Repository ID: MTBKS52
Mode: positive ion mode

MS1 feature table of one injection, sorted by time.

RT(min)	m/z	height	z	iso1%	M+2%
17.63	524.479	4.2e1	-	-	-
17.63	539.489	3.2e1	-	-	-
17.63	545.437	2.6e1	-	-	-
17.64	822.452	4.9e1	-	-	-
17.64	530.796	3.5e1	-	-	-
17.64	102.094	2.3e1	-	-	-
17.64	902.665	2.1e1	-	-	-
17.64	197.973	1.7e1	-	-	-
17.65	567.510	4.5e1	-	-	-
17.65	641.510	3.5e1	-	-	-
17.65	571.455	3.3e1	-	-	-
17.65	1385.588	2.0e1	-	-	-
17.66	802.711	6.1e1	-	-	-
17.66	877.776	5.3e1	-	-	-
17.66	567.852	2.9e1	-	-	-
17.66	1450.585	2.9e1	-	-	-
17.66	723.641	2.7e1	-	-	-
17.67	662.588	8.0e1	-	-	-
17.67	537.873	5.4e1	-	-	-
17.67	870.695	5.1e1	-	-	-
17.67	945.742	4.4e1	-	-	-
17.67	582.539	7.0e1	-	-	-
17.67	938.681	5.2e1	-	-	-
17.67	736.623	4.1e1	-	-	-
17.67	627.510	3.8e1	-	-	-
17.67	1314.617	3.7e1	-	-	-
17.67	542.500	2.1e1	-	-	-
17.67	872.734	1.5e1	-	-	-
17.68	802.725	7.4e1	-	-	-
17.68	604.524	7.0e1	-	-	-
17.68	945.757	5.2e1	-	-	-
17.68	1081.703	4.2e1	-	-	-
17.68	1221.639	3.2e1	-	-	-
17.68	537.482	2.8e1	-	-	-
17.68	1518.555	2.5e1	-	-	-
17.68	1111.671	1.9e1	-	-	-
17.69	683.559	3.7e1	-	-	-
17.69	611.570	3.2e1	-	-	-
17.69	685.570	3.2e1	-	-	-
17.69	551.491	2.9e1	-	-	-
